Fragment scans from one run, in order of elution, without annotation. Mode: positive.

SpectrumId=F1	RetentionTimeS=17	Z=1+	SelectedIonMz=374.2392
    70.065 -> I=26
    72.081 -> I=46
    84.045 -> I=7
    84.081 -> I=72
    86.097 -> I=71
    101.107 -> I=8
    126.091 -> I=8
    129.102 -> I=100
    130.086 -> I=48
    141.102 -> I=8
    143.118 -> I=33
    147.113 -> I=60
    171.113 -> I=6
    175.119 -> I=16
    183.113 -> I=12
    185.165 -> I=8
    186.124 -> I=14
    200.140 -> I=23
    201.124 -> I=12
    204.134 -> I=38
    357.216 -> I=10
    374.243 -> I=55

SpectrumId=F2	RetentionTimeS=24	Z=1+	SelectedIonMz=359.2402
    60.056 -> I=14
    70.065 -> I=67
    72.081 -> I=56
    84.044 -> I=12
    84.081 -> I=37
    86.097 -> I=63
    112.087 -> I=17
    116.071 -> I=12
    129.102 -> I=43
    130.086 -> I=32
    147.076 -> I=8
    147.113 -> I=44
    157.109 -> I=12
    157.133 -> I=10
    175.119 -> I=29
    183.149 -> I=12
    185.165 -> I=20
    225.171 -> I=22
    271.176 -> I=8
    288.203 -> I=12
    342.214 -> I=12
    359.238 -> I=100

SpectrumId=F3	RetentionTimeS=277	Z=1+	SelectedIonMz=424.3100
    83.086 -> I=3
    95.086 -> I=4
    143.085 -> I=5
    145.101 -> I=3
    197.132 -> I=3
    199.149 -> I=4
    209.132 -> I=4
    225.164 -> I=3
    227.144 -> I=6
    235.149 -> I=18
    243.138 -> I=3
    245.154 -> I=17
    253.159 -> I=25
    271.169 -> I=34
    297.184 -> I=4
    317.226 -> I=26
    335.238 -> I=49
    353.248 -> I=100
    354.252 -> I=5
    371.259 -> I=38
    389.271 -> I=21
    407.166 -> I=3

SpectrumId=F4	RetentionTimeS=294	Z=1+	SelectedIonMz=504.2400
    86.097 -> I=3
    157.100 -> I=3
    183.874 -> I=2
    193.873 -> I=2
    353.919 -> I=2
    373.103 -> I=3
    393.149 -> I=3
    405.148 -> I=3
    407.168 -> I=25
    408.170 -> I=2
    409.136 -> I=3
    409.184 -> I=43
    410.188 -> I=4
    425.179 -> I=11
    427.194 -> I=100
    428.196 -> I=10
    440.315 -> I=12
    443.185 -> I=3
    445.204 -> I=53
    446.204 -> I=4
    463.213 -> I=16
    478.941 -> I=3

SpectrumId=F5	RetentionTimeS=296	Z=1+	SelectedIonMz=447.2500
    50.947 -> I=1
    154.113 -> I=1
    174.989 -> I=3
    176.986 -> I=3
    192.960 -> I=1
    203.022 -> I=1
    205.017 -> I=1
    317.110 -> I=1
    355.714 -> I=1
    389.162 -> I=1
    391.157 -> I=3
    393.211 -> I=13
    408.171 -> I=1
    410.186 -> I=3
    411.168 -> I=1
    411.221 -> I=32
    412.226 -> I=3
    428.197 -> I=2
    429.232 -> I=24
    430.234 -> I=3
    445.188 -> I=1
    447.244 -> I=100

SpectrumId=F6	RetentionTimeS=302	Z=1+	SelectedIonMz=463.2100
    159.116 -> I=2
    220.767 -> I=1
    315.983 -> I=2
    333.130 -> I=2
    337.254 -> I=2
    361.161 -> I=2
    389.158 -> I=8
    391.175 -> I=2
    393.151 -> I=3
    405.154 -> I=8
    407.167 -> I=30
    408.173 -> I=3
    409.183 -> I=100
    410.188 -> I=11
    423.156 -> I=2
    425.178 -> I=3
    427.194 -> I=67
    428.197 -> I=9
    441.175 -> I=3
    445.202 -> I=28
    446.206 -> I=2
    463.214 -> I=16

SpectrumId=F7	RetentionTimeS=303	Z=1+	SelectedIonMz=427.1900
    65.933 -> I=4
    81.070 -> I=4
    109.101 -> I=4
    119.086 -> I=5
    133.102 -> I=7
    145.102 -> I=5
    151.077 -> I=4
    157.103 -> I=4
    213.164 -> I=6
    245.154 -> I=5
    355.264 -> I=100
    356.268 -> I=42
    373.273 -> I=18
    374.279 -> I=7
    389.159 -> I=9
    390.724 -> I=6
    393.149 -> I=5
    407.166 -> I=29
    409.183 -> I=74
    427.193 -> I=54

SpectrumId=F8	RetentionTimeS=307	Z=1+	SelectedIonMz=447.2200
    51.907 -> I=4
    66.060 -> I=6
    75.027 -> I=84
    81.070 -> I=8
    92.053 -> I=17
    140.178 -> I=7
    179.109 -> I=8
    337.252 -> I=14
    407.169 -> I=9
    409.183 -> I=13
    411.196 -> I=62
    427.157 -> I=9
    428.297 -> I=13
    429.208 -> I=100
    429.300 -> I=13
    447.219 -> I=68

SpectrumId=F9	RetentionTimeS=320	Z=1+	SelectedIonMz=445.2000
    167.000 -> I=4
    197.172 -> I=4
    288.081 -> I=5
    352.091 -> I=5
    381.729 -> I=4
    409.184 -> I=7
    427.194 -> I=9
    445.203 -> I=100

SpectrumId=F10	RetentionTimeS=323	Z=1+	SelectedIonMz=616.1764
    72.081 -> I=1
    86.096 -> I=2
    497.152 -> I=1
    498.151 -> I=17
    498.223 -> I=1
    499.153 -> I=2
    543.147 -> I=1
    556.169 -> I=1
    557.164 -> I=52
    558.168 -> I=7
    616.178 -> I=100

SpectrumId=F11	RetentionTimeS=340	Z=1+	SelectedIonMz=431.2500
    50.940 -> I=4
    395.228 -> I=6
    413.237 -> I=60
    431.248 -> I=100

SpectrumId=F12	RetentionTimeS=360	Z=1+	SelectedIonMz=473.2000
    102.945 -> I=5
    111.939 -> I=4
    136.931 -> I=5
    154.942 -> I=18
    160.988 -> I=4
    172.952 -> I=42
    190.963 -> I=7
    210.968 -> I=22
    228.979 -> I=23
    319.193 -> I=6
    337.205 -> I=30
    437.805 -> I=5
    455.187 -> I=29
    473.197 -> I=100

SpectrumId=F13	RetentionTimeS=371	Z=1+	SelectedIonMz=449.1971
    127.135 -> I=1
    136.931 -> I=12
    154.942 -> I=39
    172.952 -> I=92
    190.963 -> I=22
    192.957 -> I=2
    210.968 -> I=36
    228.979 -> I=46
    246.989 -> I=7
    313.205 -> I=3
    336.033 -> I=1
    375.160 -> I=1
    393.172 -> I=7
    411.184 -> I=2
    431.188 -> I=9
    449.198 -> I=100

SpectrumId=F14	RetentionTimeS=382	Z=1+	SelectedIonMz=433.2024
    102.926 -> I=2
    118.921 -> I=2
    136.931 -> I=15
    148.895 -> I=1
    154.942 -> I=35
    172.952 -> I=91
    190.963 -> I=32
    192.957 -> I=8
    195.968 -> I=1
    198.968 -> I=2
    210.968 -> I=15
    212.984 -> I=5
    216.980 -> I=1
    228.979 -> I=8
    230.994 -> I=1
    261.979 -> I=1
    285.910 -> I=1
    294.245 -> I=2
    307.995 -> I=1
    415.192 -> I=15
    433.203 -> I=100

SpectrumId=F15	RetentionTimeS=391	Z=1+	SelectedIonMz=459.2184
    51.040 -> I=1
    104.107 -> I=3
    121.111 -> I=2
    136.931 -> I=11
    154.942 -> I=42
    172.952 -> I=89
    183.031 -> I=2
    190.963 -> I=27
    192.957 -> I=3
    198.968 -> I=3
    210.968 -> I=15
    212.983 -> I=3
    228.978 -> I=4
    289.883 -> I=2
    441.209 -> I=33
    459.218 -> I=100

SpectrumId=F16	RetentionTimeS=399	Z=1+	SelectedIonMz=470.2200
    60.082 -> I=4
    83.085 -> I=4
    85.029 -> I=25
    86.101 -> I=4
    123.868 -> I=5
    154.157 -> I=4
    168.220 -> I=5
    170.956 -> I=5
    198.948 -> I=5
    240.247 -> I=5
    328.300 -> I=5
    335.179 -> I=100
    337.195 -> I=7
    470.214 -> I=20

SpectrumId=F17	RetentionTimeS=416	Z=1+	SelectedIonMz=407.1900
    50.046 -> I=2
    60.084 -> I=2
    93.070 -> I=2
    155.011 -> I=4
    241.051 -> I=4
    255.068 -> I=3
    283.113 -> I=2
    329.122 -> I=11
    331.136 -> I=10
    333.151 -> I=100
    334.154 -> I=9
    407.189 -> I=4

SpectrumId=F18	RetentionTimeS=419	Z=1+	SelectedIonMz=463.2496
    54.032 -> I=2
    57.070 -> I=2
    71.980 -> I=2
    77.906 -> I=2
    136.931 -> I=9
    154.942 -> I=47
    172.952 -> I=90
    190.963 -> I=27
    192.957 -> I=3
    210.968 -> I=10
    236.059 -> I=3
    304.738 -> I=2
    445.238 -> I=23
    463.250 -> I=100

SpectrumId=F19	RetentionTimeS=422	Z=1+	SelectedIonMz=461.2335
    51.024 -> I=3
    72.913 -> I=3
    136.931 -> I=15
    154.941 -> I=40
    172.952 -> I=100
    190.963 -> I=32
    192.956 -> I=5
    210.968 -> I=17
    212.983 -> I=3
    228.980 -> I=5
    443.224 -> I=20
    461.235 -> I=92

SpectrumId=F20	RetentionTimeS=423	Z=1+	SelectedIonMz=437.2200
    142.947 -> I=4
    169.026 -> I=15
    317.179 -> I=100
    318.183 -> I=8
    335.190 -> I=26

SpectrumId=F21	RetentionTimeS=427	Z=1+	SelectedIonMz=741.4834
    73.925 -> I=4
    86.097 -> I=6
    102.129 -> I=4
    257.777 -> I=4
    293.180 -> I=27
    294.182 -> I=4
    311.189 -> I=100
    329.201 -> I=8
    367.218 -> I=31
    413.220 -> I=8

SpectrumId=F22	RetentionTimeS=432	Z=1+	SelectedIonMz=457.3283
    98.902 -> I=5
    169.026 -> I=19
    319.261 -> I=5
    321.277 -> I=10
    322.278 -> I=6
    329.845 -> I=5
    457.328 -> I=100

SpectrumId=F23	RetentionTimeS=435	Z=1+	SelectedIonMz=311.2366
    55.055 -> I=8
    67.055 -> I=14
    69.070 -> I=17
    79.054 -> I=8
    81.070 -> I=17
    83.086 -> I=11
    93.070 -> I=8
    95.086 -> I=16
    107.086 -> I=7
    121.101 -> I=12
    131.086 -> I=8
    135.117 -> I=10
    143.086 -> I=8
    159.081 -> I=9
    171.116 -> I=10
    185.133 -> I=8
    211.148 -> I=9
    223.149 -> I=11
    227.179 -> I=13
    237.164 -> I=8
    293.226 -> I=33
    311.234 -> I=100

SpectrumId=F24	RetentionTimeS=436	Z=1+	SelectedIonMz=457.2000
    72.938 -> I=11
    81.033 -> I=7
    90.948 -> I=10
    108.958 -> I=6
    116.964 -> I=10
    134.989 -> I=8
    138.985 -> I=8
    144.994 -> I=14
    165.000 -> I=36
    165.971 -> I=13
    175.021 -> I=8
    183.983 -> I=8
    189.036 -> I=9
    195.009 -> I=9
    207.011 -> I=6
    227.052 -> I=14
    321.277 -> I=39
    383.167 -> I=100
    384.173 -> I=11
    391.065 -> I=8

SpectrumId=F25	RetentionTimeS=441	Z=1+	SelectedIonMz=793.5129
    225.275 -> I=1
    230.003 -> I=1
    319.194 -> I=100
    320.198 -> I=8
    337.205 -> I=100
    338.209 -> I=8
    355.215 -> I=2
    360.222 -> I=3
    393.232 -> I=38
    394.235 -> I=4
    439.238 -> I=5

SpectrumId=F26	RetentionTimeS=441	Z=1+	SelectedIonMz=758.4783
    86.097 -> I=2
    175.944 -> I=1
    181.819 -> I=1
    184.074 -> I=5
    192.930 -> I=1
    204.009 -> I=5
    216.009 -> I=2
    240.996 -> I=2
    251.074 -> I=3
    252.081 -> I=6
    277.130 -> I=2
    328.149 -> I=3
    330.164 -> I=20
    331.172 -> I=100
    332.175 -> I=13
    348.175 -> I=3
    363.160 -> I=2
    374.191 -> I=4
    404.202 -> I=32
    405.204 -> I=6

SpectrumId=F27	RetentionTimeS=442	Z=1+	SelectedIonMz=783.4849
    144.950 -> I=2
    163.834 -> I=2
    168.167 -> I=2
    319.194 -> I=100
    320.199 -> I=6
    337.205 -> I=96
    338.210 -> I=8
    393.231 -> I=38
    394.234 -> I=3
    429.208 -> I=8

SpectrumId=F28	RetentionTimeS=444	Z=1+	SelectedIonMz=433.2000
    53.939 -> I=4
    79.891 -> I=5
    88.968 -> I=5
    90.948 -> I=5
    96.861 -> I=5
    107.956 -> I=6
    109.064 -> I=5
    113.000 -> I=42
    164.999 -> I=7
    169.026 -> I=100
    284.115 -> I=6
    359.166 -> I=81
    360.173 -> I=6

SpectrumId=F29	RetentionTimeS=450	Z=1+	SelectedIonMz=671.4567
    66.911 -> I=1
    97.061 -> I=1
    238.945 -> I=1
    302.272 -> I=1
    317.179 -> I=100
    318.182 -> I=7
    319.195 -> I=24
    320.197 -> I=1
    335.189 -> I=20
    337.205 -> I=28
    358.366 -> I=1
    393.236 -> I=3
    534.549 -> I=1
    634.396 -> I=1

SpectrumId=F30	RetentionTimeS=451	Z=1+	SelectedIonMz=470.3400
    59.077 -> I=1
    121.924 -> I=1
    172.049 -> I=1
    213.089 -> I=5
    321.276 -> I=59
    322.279 -> I=6
    419.168 -> I=1
    428.842 -> I=1
    470.337 -> I=100

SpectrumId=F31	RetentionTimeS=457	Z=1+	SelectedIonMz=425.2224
    55.935 -> I=13
    71.086 -> I=4
    72.937 -> I=7
    89.939 -> I=3
    90.948 -> I=11
    113.976 -> I=4
    129.971 -> I=4
    131.987 -> I=5
    146.974 -> I=4
    151.977 -> I=13
    155.987 -> I=4
    166.985 -> I=5
    168.980 -> I=6
    168.994 -> I=3
    173.998 -> I=3
    184.951 -> I=16
    185.998 -> I=5
    186.947 -> I=100
    204.958 -> I=4
    226.066 -> I=4
    310.158 -> I=6
    329.178 -> I=17

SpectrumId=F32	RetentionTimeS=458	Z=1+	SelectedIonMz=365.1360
    57.070 -> I=13
    67.055 -> I=5
    69.070 -> I=5
    71.086 -> I=13
    81.070 -> I=11
    85.102 -> I=5
    95.086 -> I=10
    148.936 -> I=6
    170.082 -> I=5
    176.975 -> I=11
    256.748 -> I=6
    290.922 -> I=6
    305.085 -> I=6
    365.136 -> I=100

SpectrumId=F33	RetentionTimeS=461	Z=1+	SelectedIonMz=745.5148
    86.097 -> I=6
    141.158 -> I=6
    184.074 -> I=80
    295.196 -> I=8
    313.206 -> I=100
    331.217 -> I=40
    369.230 -> I=9
    415.236 -> I=49
    665.036 -> I=8

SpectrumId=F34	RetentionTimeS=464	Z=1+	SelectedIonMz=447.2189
    50.923 -> I=3
    55.927 -> I=3
    69.071 -> I=5
    98.984 -> I=40
    155.011 -> I=77
    168.958 -> I=4
    183.042 -> I=100
    186.968 -> I=41
    204.979 -> I=7
    220.848 -> I=4
    299.235 -> I=7

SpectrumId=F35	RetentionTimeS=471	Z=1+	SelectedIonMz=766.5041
    55.935 -> I=5
    87.942 -> I=4
    90.948 -> I=8
    121.961 -> I=4
    238.066 -> I=8
    252.081 -> I=7
    256.076 -> I=7
    270.093 -> I=8
    334.160 -> I=5
    336.175 -> I=100
    337.183 -> I=29
    339.291 -> I=34
    354.188 -> I=7
    355.193 -> I=27
    410.211 -> I=15
    575.881 -> I=5
    657.979 -> I=5
    693.023 -> I=5

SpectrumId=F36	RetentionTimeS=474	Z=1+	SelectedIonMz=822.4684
    57.061 -> I=1
    62.982 -> I=7
    65.938 -> I=1
    88.998 -> I=25
    128.060 -> I=1
    162.906 -> I=2
    184.074 -> I=2
    268.974 -> I=2
    286.982 -> I=5
    327.227 -> I=100
    328.231 -> I=7
    430.176 -> I=25
    431.179 -> I=2
    448.186 -> I=3
    454.172 -> I=2
    459.178 -> I=2
    485.401 -> I=1
    822.469 -> I=7

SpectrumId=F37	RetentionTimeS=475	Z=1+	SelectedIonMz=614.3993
    55.935 -> I=9
    68.016 -> I=4
    72.897 -> I=4
    72.937 -> I=4
    129.972 -> I=6
    137.977 -> I=4
    151.977 -> I=7
    157.099 -> I=4
    183.983 -> I=6
    184.074 -> I=6
    275.073 -> I=22
    277.089 -> I=23
    278.097 -> I=10
    291.103 -> I=8
    330.127 -> I=5
    332.144 -> I=18
    334.159 -> I=100
    335.165 -> I=23
    344.299 -> I=5
    368.247 -> I=5
    507.268 -> I=6

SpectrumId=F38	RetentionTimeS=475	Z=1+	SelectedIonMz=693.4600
    155.001 -> I=5
    167.037 -> I=4
    169.016 -> I=4
    170.996 -> I=7
    171.032 -> I=6
    174.990 -> I=21
    181.054 -> I=6
    183.032 -> I=4
    184.074 -> I=4
    185.010 -> I=25
    189.006 -> I=46
    199.027 -> I=15
    201.006 -> I=4
    203.022 -> I=21
    225.043 -> I=19
    229.038 -> I=5
    239.059 -> I=17
    245.032 -> I=5
    335.153 -> I=7
    337.168 -> I=100
    338.176 -> I=4
    413.221 -> I=4

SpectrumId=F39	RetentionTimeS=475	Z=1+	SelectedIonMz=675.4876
    59.999 -> I=3
    71.896 -> I=3
    105.089 -> I=3
    151.036 -> I=4
    166.798 -> I=3
    304.975 -> I=4
    319.194 -> I=100
    320.199 -> I=4
    321.210 -> I=48
    337.205 -> I=97
    338.209 -> I=6
    339.222 -> I=67
    340.226 -> I=6
    376.463 -> I=4
    395.247 -> I=17
    413.005 -> I=4
    642.044 -> I=4

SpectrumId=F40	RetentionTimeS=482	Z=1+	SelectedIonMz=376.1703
    61.939 -> I=3
    69.930 -> I=3
    148.082 -> I=3
    238.066 -> I=13
    252.082 -> I=6
    328.148 -> I=5
    330.166 -> I=16
    331.135 -> I=5
    333.152 -> I=19
    334.162 -> I=6
    335.167 -> I=100
    336.171 -> I=7

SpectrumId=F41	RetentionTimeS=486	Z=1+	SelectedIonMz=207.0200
    113.964 -> I=3
    115.964 -> I=100
    116.972 -> I=7
    124.087 -> I=2
    133.975 -> I=35
    148.087 -> I=2
    156.991 -> I=3
    165.113 -> I=4
    165.992 -> I=6
    166.098 -> I=1
    184.002 -> I=12

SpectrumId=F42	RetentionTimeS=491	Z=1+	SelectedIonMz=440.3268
    113.000 -> I=3
    158.034 -> I=14
    260.931 -> I=2
    305.282 -> I=7
    440.327 -> I=100

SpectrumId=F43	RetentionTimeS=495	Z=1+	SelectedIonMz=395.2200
    116.972 -> I=41
    116.985 -> I=27
    131.000 -> I=23
    145.016 -> I=27
    157.016 -> I=14
    158.995 -> I=34
    167.037 -> I=14
    170.995 -> I=18
    173.011 -> I=62
    174.990 -> I=83
    177.006 -> I=45
    181.053 -> I=19
    185.011 -> I=22
    187.027 -> I=24
    189.006 -> I=82
    191.021 -> I=18
    199.026 -> I=16
    203.021 -> I=27
    209.084 -> I=17
    313.167 -> I=46
    331.178 -> I=100
    349.189 -> I=48

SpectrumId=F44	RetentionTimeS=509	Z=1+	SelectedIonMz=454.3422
    131.953 -> I=1
    172.050 -> I=15
    173.054 -> I=1
    188.243 -> I=1
    213.089 -> I=3
    305.282 -> I=11
    310.069 -> I=1
    411.286 -> I=1
    451.351 -> I=1
    454.342 -> I=100

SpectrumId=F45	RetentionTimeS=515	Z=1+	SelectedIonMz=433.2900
    188.108 -> I=38
    202.123 -> I=6
    203.118 -> I=30
    214.123 -> I=7
    216.140 -> I=88
    231.150 -> I=49
    237.759 -> I=3
    258.185 -> I=12
    375.208 -> I=37
    376.215 -> I=4
    377.223 -> I=25
    378.226 -> I=5
    389.223 -> I=4
    402.957 -> I=3
    416.262 -> I=6
    418.260 -> I=4
    433.286 -> I=100

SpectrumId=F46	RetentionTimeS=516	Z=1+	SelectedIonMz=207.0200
    102.956 -> I=2
    113.964 -> I=2
    115.964 -> I=100
    116.972 -> I=6
    124.087 -> I=2
    131.975 -> I=1
    133.975 -> I=35
    138.980 -> I=2
    148.087 -> I=3
    156.991 -> I=4
    165.114 -> I=4
    165.991 -> I=6
    166.098 -> I=2
    184.002 -> I=11

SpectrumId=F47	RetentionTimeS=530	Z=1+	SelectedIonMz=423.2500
    116.972 -> I=40
    116.985 -> I=26
    131.001 -> I=29
    143.000 -> I=17
    145.016 -> I=26
    157.016 -> I=18
    158.995 -> I=37
    170.996 -> I=20
    173.011 -> I=74
    174.990 -> I=95
    177.006 -> I=45
    181.053 -> I=25
    185.011 -> I=29
    187.027 -> I=21
    189.006 -> I=89
    191.022 -> I=25
    195.068 -> I=24
    199.027 -> I=22
    203.021 -> I=31
    341.200 -> I=63
    359.210 -> I=100
    377.222 -> I=36

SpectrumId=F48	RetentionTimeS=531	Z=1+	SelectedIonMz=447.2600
    116.985 -> I=8
    118.964 -> I=4
    130.964 -> I=25
    131.001 -> I=21
    145.016 -> I=8
    148.975 -> I=21
    158.995 -> I=11
    161.011 -> I=4
    165.092 -> I=4
    166.985 -> I=100
    173.011 -> I=11
    187.026 -> I=4
    191.022 -> I=73
    203.021 -> I=8
    204.029 -> I=9
    205.037 -> I=74
    209.033 -> I=4
    217.036 -> I=16
    218.045 -> I=10
    219.053 -> I=51
    418.269 -> I=3
    447.260 -> I=17

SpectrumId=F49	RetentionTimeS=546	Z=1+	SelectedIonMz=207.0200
    83.061 -> I=1
    84.946 -> I=1
    102.956 -> I=2
    113.964 -> I=3
    114.966 -> I=2
    115.964 -> I=100
    116.972 -> I=6
    124.087 -> I=2
    131.974 -> I=1
    133.975 -> I=40
    138.980 -> I=1
    148.087 -> I=3
    156.991 -> I=5
    165.114 -> I=4
    165.991 -> I=7
    166.098 -> I=1
    184.002 -> I=11
    190.098 -> I=1

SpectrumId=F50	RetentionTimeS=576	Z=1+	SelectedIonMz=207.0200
    113.964 -> I=1
    115.964 -> I=100
    116.972 -> I=5
    124.088 -> I=1
    133.975 -> I=43
    138.980 -> I=1
    148.087 -> I=1
    156.991 -> I=5
    165.113 -> I=5
    165.991 -> I=9
    184.002 -> I=13

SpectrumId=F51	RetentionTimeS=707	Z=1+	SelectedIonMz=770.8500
    61.902 -> I=1
    64.988 -> I=2
    68.916 -> I=2
    88.942 -> I=2
    90.977 -> I=45
    121.141 -> I=2
    158.964 -> I=51
    184.074 -> I=3
    226.952 -> I=100
    246.132 -> I=2
    294.939 -> I=3
    337.340 -> I=2
    362.927 -> I=15
    430.914 -> I=3

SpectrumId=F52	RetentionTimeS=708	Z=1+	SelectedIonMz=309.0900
    90.977 -> I=33
    121.966 -> I=4
    138.993 -> I=4
    144.982 -> I=1
    186.994 -> I=5
    204.020 -> I=2
    210.008 -> I=5
    211.003 -> I=1
    227.036 -> I=14
    228.019 -> I=13
    229.015 -> I=11
    251.036 -> I=5
    268.062 -> I=100
    269.065 -> I=5
    309.089 -> I=11

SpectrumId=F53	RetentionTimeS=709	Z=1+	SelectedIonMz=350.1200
    50.068 -> I=2
    55.019 -> I=2
    58.077 -> I=2
    221.769 -> I=2
    227.037 -> I=4
    229.016 -> I=5
    268.062 -> I=100
    269.067 -> I=3
    309.089 -> I=27

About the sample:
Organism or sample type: Mus musculus
Acquired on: Q Exactive
Method: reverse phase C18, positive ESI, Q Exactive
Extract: methanol-water (1:1)
Study: ABX 3D Mouse Plates 1-16
Tags: 3DMouse
Accession: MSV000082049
